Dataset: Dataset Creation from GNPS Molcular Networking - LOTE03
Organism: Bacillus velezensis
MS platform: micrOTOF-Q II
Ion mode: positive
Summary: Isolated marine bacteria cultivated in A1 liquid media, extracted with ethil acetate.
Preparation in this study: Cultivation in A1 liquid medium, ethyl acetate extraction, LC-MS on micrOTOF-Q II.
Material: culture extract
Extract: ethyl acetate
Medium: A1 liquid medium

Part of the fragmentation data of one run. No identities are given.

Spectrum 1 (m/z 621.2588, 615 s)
|m/z|Intensität|
|:-:|:-:|
|137.022|86|
|265.155|61|
|305.085|112|
|315.086|77|
|318.134|69|
|335.122|64|
|359.190|98|
|375.133|76|
|399.169|67|
|418.197|582|
|419.189|78|
|487.186|87|
|557.243|980|
|558.236|500|
|559.252|127|
|606.254|999|
|607.271|132|
|619.209|129|

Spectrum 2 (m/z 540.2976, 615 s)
|m/z|Intensität|
|:-:|:-:|
|105.073|15|
|107.076|13|
|276.114|13|
|279.097|13|
|286.143|11|
|300.127|10|
|301.080|11|
|316.084|11|
|326.135|13|
|339.115|28|
|340.118|18|
|341.100|17|
|403.114|12|
|404.116|18|
|522.285|17|
|537.251|12|
|538.163|105|
|540.291|999|

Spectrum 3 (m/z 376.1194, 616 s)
|m/z|Intensität|
|:-:|:-:|
|105.066|25|
|113.015|38|
|123.079|103|
|124.082|22|
|154.040|36|
|273.087|30|
|279.089|31|
|296.134|41|
|297.126|36|
|300.094|25|
|315.094|71|
|316.097|39|
|330.137|29|
|357.140|23|
|358.121|54|
|359.116|32|
|374.145|85|
|376.121|999|

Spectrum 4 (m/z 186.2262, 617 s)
|m/z|Intensität|
|:-:|:-:|
|88.012|193|
|89.028|448|
|97.064|219|
|99.016|265|
|102.090|255|
|105.047|234|
|107.069|177|
|109.011|193|
|112.016|505|
|115.051|749|
|116.045|708|
|118.048|219|
|120.053|276|
|126.032|395|
|127.034|323|
|130.158|999|
|138.073|187|
|140.065|375|

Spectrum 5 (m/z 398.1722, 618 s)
|m/z|Intensität|
|:-:|:-:|
|91.049|253|
|92.052|61|
|97.033|53|
|98.092|77|
|104.048|104|
|119.043|195|
|120.041|79|
|137.053|54|
|308.108|56|
|333.085|79|
|361.102|58|
|379.115|79|
|380.158|209|
|381.148|83|
|382.167|75|
|384.130|201|
|396.187|132|
|398.169|999|

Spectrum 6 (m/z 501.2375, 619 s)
|m/z|Intensität|
|:-:|:-:|
|120.043|160|
|315.090|140|
|346.121|224|
|358.125|177|
|359.121|169|
|365.204|225|
|372.120|133|
|373.115|216|
|374.129|274|
|375.116|233|
|402.107|244|
|403.092|168|
|418.116|211|
|457.208|355|
|464.119|351|
|482.135|999|
|483.148|355|
|499.191|373|

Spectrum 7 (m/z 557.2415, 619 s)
|m/z|Intensität|
|:-:|:-:|
|120.041|275|
|264.062|263|
|265.083|449|
|286.117|290|
|301.107|352|
|306.113|266|
|314.085|266|
|321.139|254|
|343.132|352|
|390.139|304|
|417.103|848|
|420.181|298|
|422.096|284|
|443.143|269|
|540.170|331|
|541.193|260|
|554.183|677|
|555.184|999|

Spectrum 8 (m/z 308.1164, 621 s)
|m/z|Intensität|
|:-:|:-:|
|94.066|36|
|103.047|52|
|107.048|152|
|111.039|79|
|115.056|59|
|118.059|36|
|120.044|434|
|254.080|89|
|262.076|221|
|272.090|617|
|273.097|155|
|289.221|51|
|290.110|999|
|291.111|222|
|292.095|44|
|293.090|37|
|306.142|46|
|308.118|213|

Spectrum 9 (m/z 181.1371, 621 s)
|m/z|Intensität|
|:-:|:-:|
|94.050|131|
|95.054|562|
|97.065|112|
|98.955|115|
|101.028|131|
|107.069|158|
|109.070|999|
|110.018|115|
|110.075|519|
|115.057|125|
|120.058|222|
|122.001|134|
|123.074|140|
|125.082|325|
|132.041|137|
|135.103|115|
|137.050|155|
|138.097|152|

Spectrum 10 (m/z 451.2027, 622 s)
|m/z|Intensität|
|:-:|:-:|
|257.087|95|
|258.108|143|
|284.086|95|
|285.096|77|
|287.089|49|
|290.090|54|
|300.105|97|
|314.092|42|
|316.036|82|
|320.116|44|
|360.187|102|
|393.163|60|
|408.200|62|
|434.175|734|
|435.175|241|
|436.187|82|
|449.183|108|
|451.200|999|

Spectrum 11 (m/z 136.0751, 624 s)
|m/z|Intensität|
|:-:|:-:|
|91.049|407|
|91.948|34|
|92.042|627|
|120.042|999|
|120.134|22|
|120.856|25|
|136.071|70|

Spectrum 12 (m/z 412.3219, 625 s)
|m/z|Intensität|
|:-:|:-:|
|98.091|226|
|105.063|20|
|120.042|32|
|136.074|18|
|263.080|19|
|274.119|27|
|295.085|18|
|297.104|25|
|369.123|64|
|376.118|24|
|385.118|35|
|393.101|21|
|394.111|19|
|395.105|38|
|397.124|29|
|410.158|31|
|410.305|547|
|412.316|999|

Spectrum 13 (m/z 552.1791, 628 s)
|m/z|Intensität|
|:-:|:-:|
|282.137|24|
|322.077|27|
|323.118|23|
|327.145|63|
|335.107|23|
|339.120|22|
|341.117|29|
|351.104|31|
|352.115|28|
|353.126|407|
|354.133|110|
|355.133|26|
|371.135|54|
|384.131|22|
|398.131|30|
|415.099|25|
|550.190|41|
|552.177|999|

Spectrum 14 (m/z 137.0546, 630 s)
|m/z|Intensität|
|:-:|:-:|
|91.044|281|
|92.044|518|
|93.103|24|
|118.072|67|
|119.917|33|
|120.042|999|
|120.975|26|
|121.054|59|
|129.869|23|

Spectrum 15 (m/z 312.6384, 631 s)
|m/z|Intensität|
|:-:|:-:|
|92.043|30|
|106.027|296|
|107.014|124|
|109.025|165|
|112.115|33|
|120.042|622|
|121.047|65|
|127.036|23|
|130.062|40|
|137.022|999|
|138.041|62|
|182.092|65|
|265.154|153|
|266.157|42|
|282.181|495|
|283.185|91|
|293.165|317|
|294.167|67|

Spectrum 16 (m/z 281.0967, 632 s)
|m/z|Intensität|
|:-:|:-:|
|92.043|16|
|104.026|23|
|105.033|17|
|116.047|210|
|117.052|24|
|120.042|174|
|121.034|11|
|130.042|14|
|132.045|19|
|134.059|17|
|143.059|17|
|144.044|72|
|145.047|12|
|146.028|13|
|262.075|41|
|263.081|511|
|264.083|106|
|281.093|999|

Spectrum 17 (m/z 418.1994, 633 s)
|m/z|Intensität|
|:-:|:-:|
|107.039|89|
|280.121|114|
|281.085|129|
|282.170|103|
|283.102|102|
|320.176|264|
|330.099|106|
|343.039|109|
|372.098|145|
|372.994|141|
|384.134|92|
|399.118|138|
|400.129|200|
|401.141|200|
|402.186|130|
|416.181|241|
|416.335|357|
|418.196|999|

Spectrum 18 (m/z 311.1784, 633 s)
|m/z|Intensität|
|:-:|:-:|
|91.047|25|
|106.026|98|
|107.019|25|
|109.027|32|
|112.105|16|
|120.042|178|
|129.138|13|
|130.069|13|
|137.021|247|
|138.045|21|
|182.086|22|
|265.154|65|
|282.178|207|
|283.190|47|
|293.163|108|
|294.147|23|
|309.187|16|
|311.174|999|

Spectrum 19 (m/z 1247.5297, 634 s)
|m/z|Intensität|
|:-:|:-:|
|418.196|999|
|419.201|232|
|420.203|43|
|624.266|944|
|625.267|340|
|626.274|80|

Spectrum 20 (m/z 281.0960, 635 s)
|m/z|Intensität|
|:-:|:-:|
|89.032|16|
|92.044|18|
|99.039|13|
|104.030|23|
|105.028|20|
|116.047|207|
|117.052|17|
|120.042|159|
|121.039|15|
|134.059|13|
|143.057|17|
|144.045|75|
|146.020|14|
|162.055|15|
|262.071|50|
|263.081|508|
|264.083|98|
|281.092|999|

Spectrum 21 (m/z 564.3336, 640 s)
|m/z|Intensität|
|:-:|:-:|
|98.089|32|
|263.080|26|
|281.097|35|
|398.336|20|
|399.351|56|
|430.190|34|
|560.394|28|
|561.398|999|
|562.184|44|
|562.397|497|
|564.330|305|

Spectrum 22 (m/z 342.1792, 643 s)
|m/z|Intensität|
|:-:|:-:|
|103.046|66|
|105.059|64|
|120.043|329|
|130.063|90|
|282.111|119|
|293.121|127|
|294.135|331|
|295.136|68|
|296.124|66|
|297.150|208|
|298.146|89|
|314.186|999|
|315.183|216|
|322.187|59|
|323.179|121|
|324.110|106|
|325.125|123|
|340.203|65|

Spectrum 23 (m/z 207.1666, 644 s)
|m/z|Intensität|
|:-:|:-:|
|85.017|297|
|96.074|311|
|97.049|333|
|99.074|384|
|102.041|384|
|103.045|825|
|104.047|999|
|105.042|362|
|106.063|558|
|118.049|644|
|122.086|348|
|128.053|304|
|133.085|282|
|134.078|333|
|135.082|290|
|138.045|398|
|147.087|304|
|190.079|311|

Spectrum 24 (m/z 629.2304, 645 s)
|m/z|Intensität|
|:-:|:-:|
|110.986|69|
|137.021|41|
|281.113|23|
|284.115|43|
|287.106|24|
|300.079|22|
|300.151|27|
|316.128|27|
|317.141|24|
|418.191|74|
|419.194|48|
|420.198|66|
|475.203|43|
|611.216|999|
|612.219|435|
|613.209|120|
|614.213|48|
|627.221|27|

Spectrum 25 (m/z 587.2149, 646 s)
|m/z|Intensität|
|:-:|:-:|
|269.089|176|
|270.101|46|
|274.108|46|
|281.084|46|
|287.105|158|
|289.997|66|
|300.160|122|
|317.126|53|
|343.001|123|
|382.063|97|
|383.057|49|
|396.061|56|
|442.055|46|
|451.153|42|
|470.153|68|
|471.165|49|
|585.269|72|
|587.213|999|

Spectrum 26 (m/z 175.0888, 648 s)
|m/z|Intensität|
|:-:|:-:|
|91.050|785|
|94.053|377|
|102.033|226|
|103.053|999|
|104.045|635|
|105.048|302|
|106.053|377|
|107.046|484|
|114.050|239|
|117.058|195|
|118.055|346|
|122.058|446|
|130.059|553|
|131.059|628|
|142.060|289|
|145.095|289|
|146.058|207|
|175.090|502|

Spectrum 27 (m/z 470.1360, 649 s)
|m/z|Intensität|
|:-:|:-:|
|130.028|35|
|263.081|74|
|281.090|213|
|282.102|29|
|289.068|19|
|307.073|22|
|348.117|19|
|364.114|32|
|372.112|37|
|388.102|81|
|392.101|64|
|393.097|22|
|416.106|25|
|434.113|94|
|435.112|35|
|452.120|80|
|468.153|122|
|470.135|999|

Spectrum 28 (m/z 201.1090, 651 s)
|m/z|Intensität|
|:-:|:-:|
|91.045|60|
|95.056|999|
|96.060|51|
|103.045|36|
|106.056|38|
|107.088|104|
|111.043|46|
|113.030|43|
|114.038|62|
|115.054|144|
|116.047|67|
|117.053|65|
|119.128|36|
|123.054|621|
|128.059|55|
|129.090|58|
|140.055|41|
|141.056|41|

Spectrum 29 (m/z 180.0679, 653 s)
|m/z|Intensität|
|:-:|:-:|
|91.046|999|
|92.053|682|
|93.057|255|
|98.985|278|
|103.929|128|
|105.027|244|
|107.065|272|
|108.038|172|
|109.067|305|
|117.059|205|
|118.059|205|
|120.057|233|
|121.074|228|
|123.100|228|
|133.056|211|
|137.071|244|
|138.009|205|
|163.119|128|

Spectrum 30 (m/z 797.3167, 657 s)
|m/z|Intensität|
|:-:|:-:|
|266.090|69|
|317.163|61|
|334.223|71|
|335.106|123|
|342.138|87|
|367.122|76|
|426.207|83|
|438.227|85|
|453.218|59|
|470.233|87|
|662.228|108|
|663.253|68|
|735.300|82|
|736.318|83|
|779.304|747|
|780.304|999|
|781.307|204|
|797.307|144|

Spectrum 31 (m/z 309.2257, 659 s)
|m/z|Intensität|
|:-:|:-:|
|97.054|471|
|105.052|432|
|117.090|458|
|118.070|324|
|120.073|407|
|121.028|350|
|150.112|303|
|264.142|571|
|265.087|320|
|274.088|515|
|275.194|623|
|280.133|506|
|290.082|999|
|290.145|605|
|291.129|579|
|291.186|571|
|292.111|419|
|307.143|553|

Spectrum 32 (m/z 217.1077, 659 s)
|m/z|Intensität|
|:-:|:-:|
|91.049|164|
|94.045|113|
|103.047|197|
|104.043|468|
|105.040|145|
|106.052|215|
|107.047|999|
|108.063|177|
|109.075|389|
|116.052|125|
|118.059|411|
|119.064|246|
|120.042|296|
|131.059|171|
|145.078|690|
|146.072|149|
|173.078|145|
|202.075|184|

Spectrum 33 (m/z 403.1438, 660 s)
|m/z|Intensität|
|:-:|:-:|
|248.076|28|
|267.990|595|
|296.087|32|
|298.091|30|
|299.087|32|
|321.112|30|
|322.116|55|
|323.106|50|
|324.088|73|
|337.107|29|
|338.107|51|
|339.121|49|
|367.114|96|
|368.117|29|
|385.127|444|
|386.135|119|
|401.151|31|
|403.139|999|

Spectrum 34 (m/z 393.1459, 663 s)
|m/z|Intensität|
|:-:|:-:|
|120.042|59|
|129.052|64|
|155.059|59|
|260.094|80|
|267.099|37|
|278.105|999|
|279.105|181|
|280.107|44|
|282.121|59|
|294.122|38|
|327.117|118|
|328.127|55|
|345.132|34|
|349.018|54|
|375.126|41|
|376.154|54|
|377.158|40|
|391.167|92|

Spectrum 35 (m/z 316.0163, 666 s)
|m/z|Intensität|
|:-:|:-:|
|91.046|35|
|104.046|92|
|105.067|38|
|264.016|317|
|265.018|238|
|266.027|65|
|269.106|42|
|270.090|26|
|279.079|42|
|280.074|30|
|287.109|27|
|297.082|171|
|298.001|999|
|299.008|225|
|300.004|165|
|300.144|44|
|314.143|36|
|316.013|407|

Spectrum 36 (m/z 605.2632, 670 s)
|m/z|Intensität|
|:-:|:-:|
|284.106|60|
|286.066|71|
|305.136|66|
|307.158|64|
|314.137|82|
|315.138|59|
|336.143|64|
|343.084|61|
|344.147|60|
|344.964|63|
|366.237|69|
|384.110|72|
|418.175|58|
|458.159|73|
|469.227|84|
|588.205|83|
|603.186|126|
|605.259|999|

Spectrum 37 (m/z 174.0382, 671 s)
|m/z|Intensität|
|:-:|:-:|
|45.059|128|
|89.028|179|
|91.044|218|
|92.902|122|
|102.037|999|
|102.105|70|
|103.049|993|
|103.880|166|
|104.073|77|
|114.024|160|
|116.049|263|
|118.064|352|
|123.872|70|
|128.044|320|
|129.050|435|
|130.081|378|
|134.023|179|
|159.815|115|

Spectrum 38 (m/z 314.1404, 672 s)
|m/z|Intensität|
|:-:|:-:|
|91.050|173|
|93.062|69|
|103.050|569|
|104.043|104|
|105.030|217|
|117.031|275|
|120.042|74|
|121.063|212|
|136.068|102|
|137.023|173|
|264.026|72|
|286.181|69|
|295.105|170|
|296.116|94|
|297.993|82|
|298.098|73|
|312.124|106|
|314.143|999|

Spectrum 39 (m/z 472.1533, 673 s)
|m/z|Intensität|
|:-:|:-:|
|262.078|21|
|263.080|17|
|271.087|62|
|272.091|60|
|273.100|50|
|275.081|23|
|299.080|55|
|300.089|65|
|301.094|18|
|317.090|29|
|318.100|111|
|319.105|28|
|321.087|74|
|436.125|46|
|454.139|51|
|455.136|19|
|470.158|17|
|472.151|999|

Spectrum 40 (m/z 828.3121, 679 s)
|m/z|Intensität|
|:-:|:-:|
|277.125|79|
|310.070|70|
|321.170|52|
|365.212|109|
|366.226|59|
|367.128|75|
|368.126|87|
|457.214|55|
|501.238|98|
|502.245|70|
|557.228|81|
|558.230|45|
|693.259|42|
|694.233|55|
|810.298|459|
|811.300|999|
|812.303|264|
|813.297|52|

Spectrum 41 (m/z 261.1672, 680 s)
|m/z|Intensität|
|:-:|:-:|
|91.048|72|
|102.045|35|
|103.051|999|
|104.053|30|
|105.061|240|
|107.051|40|
|113.026|63|
|114.040|104|
|114.086|61|
|115.047|46|
|117.058|30|
|120.077|816|
|121.085|61|
|130.062|62|
|144.038|38|
|216.142|27|
|259.138|42|
|261.164|125|

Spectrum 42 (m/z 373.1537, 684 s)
|m/z|Intensität|
|:-:|:-:|
|120.040|22|
|130.064|229|
|131.068|44|
|132.043|22|
|260.066|49|
|297.110|23|
|327.143|240|
|328.153|67|
|336.093|22|
|354.121|29|
|355.138|999|
|356.141|188|
|356.999|36|
|357.131|43|
|371.179|50|
|373.157|385|

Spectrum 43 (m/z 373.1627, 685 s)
|m/z|Intensität|
|:-:|:-:|
|103.055|45|
|105.050|31|
|115.050|26|
|129.045|27|
|130.064|653|
|131.066|76|
|260.075|38|
|271.096|33|
|310.100|31|
|310.991|30|
|327.146|295|
|328.141|92|
|329.136|31|
|354.130|30|
|355.140|999|
|356.144|260|
|356.993|65|
|371.180|67|

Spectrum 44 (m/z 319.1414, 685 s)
|m/z|Intensität|
|:-:|:-:|
|105.040|236|
|120.041|40|
|132.053|41|
|255.957|66|
|256.959|130|
|257.948|36|
|271.027|47|
|271.986|999|
|272.990|125|
|273.132|635|
|273.981|225|
|274.139|101|
|274.974|58|
|275.138|36|
|299.982|426|
|300.986|69|
|301.982|67|
|319.141|178|

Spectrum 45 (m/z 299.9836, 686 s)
|m/z|Intensität|
|:-:|:-:|
|91.045|288|
|103.049|405|
|105.072|364|
|107.049|288|
|115.052|313|
|117.068|339|
|130.077|301|
|139.088|343|
|257.960|397|
|264.085|305|
|267.061|326|
|271.991|539|
|281.117|660|
|282.114|618|
|283.101|489|
|284.129|393|
|294.109|326|
|298.129|999|

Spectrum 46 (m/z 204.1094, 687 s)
|m/z|Intensität|
|:-:|:-:|
|81.980|182|
|90.031|295|
|91.040|348|
|96.017|91|
|102.028|363|
|103.065|348|
|104.047|628|
|105.028|363|
|106.077|272|
|107.035|235|
|109.060|325|
|115.044|227|
|117.052|999|
|119.031|227|
|120.028|340|
|130.064|530|
|186.937|45|

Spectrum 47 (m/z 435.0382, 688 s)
|m/z|Intensität|
|:-:|:-:|
|104.047|93|
|116.049|315|
|132.048|272|
|150.059|123|
|265.095|119|
|287.962|133|
|300.077|104|
|359.031|273|
|373.016|150|
|387.037|93|
|388.037|681|
|389.039|148|
|390.028|247|
|402.150|342|
|415.119|172|
|417.167|92|
|433.202|167|
|435.036|999|

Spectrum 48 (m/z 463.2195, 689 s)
|m/z|Intensität|
|:-:|:-:|
|120.042|47|
|259.147|311|
|269.127|56|
|286.155|64|
|287.142|84|
|312.128|154|
|325.093|47|
|326.143|87|
|329.130|54|
|375.190|843|
|376.197|212|
|403.180|267|
|443.160|47|
|445.195|62|
|446.191|999|
|447.193|295|
|448.199|57|
|461.198|109|

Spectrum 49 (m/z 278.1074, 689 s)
|m/z|Intensität|
|:-:|:-:|
|91.048|200|
|96.074|213|
|97.078|251|
|103.048|523|
|104.034|213|
|105.043|438|
|106.019|213|
|111.070|191|
|120.079|604|
|121.038|191|
|134.057|280|
|154.060|191|
|249.077|204|
|260.128|285|
|261.138|230|
|262.051|306|
|263.083|999|
|276.128|293|

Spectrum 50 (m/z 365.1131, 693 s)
|m/z|Intensität|
|:-:|:-:|
|91.051|68|
|109.100|53|
|120.041|98|
|121.041|54|
|263.073|53|
|275.205|109|
|278.104|142|
|284.092|102|
|285.101|204|
|287.093|50|
|293.207|239|
|303.109|305|
|304.111|96|
|329.096|229|
|330.236|164|
|347.104|83|
|363.141|122|
|365.112|999|

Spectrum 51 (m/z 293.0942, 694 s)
|m/z|Intensität|
|:-:|:-:|
|104.047|49|
|107.068|16|
|115.058|33|
|117.060|25|
|118.063|24|
|120.036|30|
|121.043|20|
|128.061|20|
|132.049|45|
|259.100|24|
|264.099|43|
|274.095|171|
|275.157|27|
|276.111|31|
|276.202|17|
|291.144|29|
|291.216|26|
|293.094|999|

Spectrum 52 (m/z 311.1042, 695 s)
|m/z|Intensität|
|:-:|:-:|
|92.044|30|
|104.046|134|
|106.026|48|
|117.054|34|
|118.062|100|
|120.042|88|
|128.048|58|
|130.058|68|
|132.043|119|
|146.060|75|
|148.042|128|
|174.059|21|
|194.052|51|
|293.092|999|
|294.095|240|
|295.102|44|

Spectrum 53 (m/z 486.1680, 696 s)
|m/z|Intensität|
|:-:|:-:|
|120.039|230|
|121.041|61|
|132.038|182|
|257.110|103|
|273.103|60|
|283.092|54|
|284.100|72|
|301.089|125|
|319.108|93|
|337.118|935|
|338.120|216|
|339.111|51|
|351.117|70|
|466.165|50|
|468.173|53|
|471.159|84|
|484.151|134|
|486.171|999|

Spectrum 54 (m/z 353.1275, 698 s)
|m/z|Intensität|
|:-:|:-:|
|103.049|82|
|105.049|140|
|120.043|72|
|130.062|51|
|132.055|48|
|274.096|81|
|289.103|69|
|291.111|43|
|306.118|48|
|307.117|999|
|308.118|239|
|320.087|37|
|334.161|60|
|335.144|78|
|336.117|62|
|337.184|58|
|351.158|66|
|353.124|408|

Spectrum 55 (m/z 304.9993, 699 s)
|m/z|Intensität|
|:-:|:-:|
|91.046|277|
|99.030|199|
|105.064|243|
|257.102|638|
|258.107|486|
|259.113|271|
|260.104|308|
|268.109|221|
|271.120|230|
|272.110|230|
|276.130|227|
|276.997|999|
|278.008|274|
|278.999|246|
|286.170|224|
|287.079|327|
|289.086|405|
|303.154|856|

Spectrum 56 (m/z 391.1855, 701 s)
|m/z|Intensität|
|:-:|:-:|
|130.062|57|
|257.126|154|
|272.096|35|
|273.089|67|
|274.104|58|
|277.097|32|
|285.095|32|
|291.158|43|
|299.107|39|
|303.108|37|
|331.111|60|
|344.158|42|
|357.136|39|
|373.171|354|
|374.152|67|
|375.138|89|
|389.194|40|
|391.180|999|

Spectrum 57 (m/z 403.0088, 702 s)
|m/z|Intensität|
|:-:|:-:|
|253.973|33|
|265.097|126|
|266.106|110|
|267.109|24|
|283.108|999|
|284.109|310|
|285.109|40|
|286.037|24|
|311.001|29|
|327.976|68|
|345.984|106|
|357.004|464|
|358.006|84|
|358.999|51|
|401.185|38|
|403.008|102|

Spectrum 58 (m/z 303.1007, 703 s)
|m/z|Intensität|
|:-:|:-:|
|91.048|297|
|94.024|96|
|95.041|58|
|103.041|48|
|105.062|60|
|107.048|111|
|112.036|343|
|117.055|117|
|119.047|240|
|136.080|157|
|255.091|88|
|257.092|999|
|258.100|231|
|275.113|194|
|276.999|46|
|284.108|62|
|285.102|80|
|286.117|97|

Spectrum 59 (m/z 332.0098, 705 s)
|m/z|Intensität|
|:-:|:-:|
|130.062|63|
|286.001|999|
|287.005|168|
|287.999|141|
|332.006|109|

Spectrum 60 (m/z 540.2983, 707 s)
|m/z|Intensität|
|:-:|:-:|
|120.044|17|
|270.069|14|
|278.087|38|
|286.007|17|
|299.102|18|
|332.012|46|
|337.091|16|
|339.118|55|
|340.119|28|
|373.115|15|
|384.119|14|
|403.120|15|
|405.120|35|
|520.258|16|
|522.175|16|
|537.221|15|
|538.169|189|
|540.294|999|
